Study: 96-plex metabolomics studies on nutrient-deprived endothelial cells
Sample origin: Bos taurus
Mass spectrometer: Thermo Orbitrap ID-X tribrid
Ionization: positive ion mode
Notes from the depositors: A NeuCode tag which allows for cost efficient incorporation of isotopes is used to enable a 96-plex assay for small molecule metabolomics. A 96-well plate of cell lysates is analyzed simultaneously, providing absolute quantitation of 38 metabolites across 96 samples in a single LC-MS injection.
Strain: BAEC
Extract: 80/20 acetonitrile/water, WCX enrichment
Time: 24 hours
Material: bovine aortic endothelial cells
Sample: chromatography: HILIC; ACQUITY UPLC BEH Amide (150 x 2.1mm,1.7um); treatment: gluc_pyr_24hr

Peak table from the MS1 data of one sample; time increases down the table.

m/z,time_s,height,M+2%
258.677,1121,2.2e5,-
260.342,1121,2.2e5,-
256.230,1121,2.0e5,-
297.351,1122,2.4e5,45
293.234,1122,1.7e5,-
296.300,1122,1.6e5,-
296.279,1122,1.1e5,-
254.224,1123,2.3e5,-
252.298,1123,2.3e5,-
256.677,1123,1.0e5,-
294.306,1124,8.9e5,-
297.304,1124,1.8e5,-
294.243,1124,1.5e5,-
254.248,1124,2.0e5,-
249.276,1124,1.8e5,-
250.279,1124,1.2e5,-
254.219,1125,1.3e5,-
295.276,1126,8.5e5,-
296.282,1126,6.3e5,-
295.278,1126,3.0e5,-
303.288,1126,2.7e5,-
293.234,1126,2.4e5,-
293.417,1126,1.8e5,-
298.328,1126,1.5e5,-
303.328,1126,1.4e5,-
303.297,1126,1.0e5,-
294.272,1126,1.0e5,-
297.294,1126,1.0e5,-
253.220,1126,8.9e5,-
254.224,1126,2.8e5,-
254.313,1126,3.2e5,-
257.214,1126,1.5e5,-
295.310,1127,1.8e5,-
303.325,1127,1.3e5,-
302.385,1127,9.6e4,-
254.218,1127,1.8e5,-
245.306,1127,1.2e5,-
257.323,1128,7.5e5,-
252.298,1128,6.2e5,-
258.235,1128,1.4e5,-
251.202,1128,1.2e5,-
293.300,1129,2.1e5,-
299.352,1129,1.5e5,-
292.299,1129,9.8e4,-
260.354,1129,5.6e5,-
253.301,1129,1.9e5,-
253.295,1129,1.4e5,-
256.328,1129,1.3e5,-
302.224,1130,1.5e5,-
295.415,1130,1.0e5,-
255.241,1130,1.8e5,-
254.311,1130,1.7e5,-
249.195,1130,1.0e5,-
261.359,1131,6.2e5,-
261.354,1131,2.7e5,-
257.214,1131,1.4e5,-
256.247,1131,1.3e5,-
254.313,1132,5.7e5,-
247.273,1132,1.6e5,-
253.230,1132,1.2e5,-
260.342,1132,4.6e5,-
261.356,1132,2.1e5,-
256.332,1132,1.1e5,-
300.326,1133,3.1e5,-
299.320,1133,1.9e5,-
302.335,1133,1.2e5,-
293.307,1133,1.0e5,-
300.359,1133,9.7e4,-
254.248,1133,2.3e5,-
246.264,1133,1.6e5,-
251.279,1133,1.4e5,-
254.219,1133,9.9e4,-
255.241,1134,2.4e5,-
256.324,1134,1.9e5,-
251.286,1134,1.9e5,-
256.329,1134,1.4e5,-
258.236,1134,1.0e5,-
252.298,1135,9.6e5,-
250.289,1135,3.9e5,-
247.203,1135,1.6e5,-
255.326,1135,1.5e5,-
253.292,1135,1.2e5,21
253.301,1135,2.9e5,-
254.313,1137,6.0e5,14
249.216,1137,1.3e5,-
257.251,1137,1.5e5,-
257.215,1137,1.2e5,-
253.295,1138,1.8e5,-
250.226,1138,1.8e5,-
249.354,1139,1.9e5,-
249.216,1139,1.4e5,-
256.245,1139,2.0e5,-
251.279,1139,1.8e5,-
247.260,1140,9.3e5,-
247.204,1140,3.8e5,-
249.357,1140,2.5e5,-
253.297,1140,1.5e5,-
252.289,1140,1.4e5,-
251.285,1141,3.1e5,-
253.229,1141,2.5e5,-
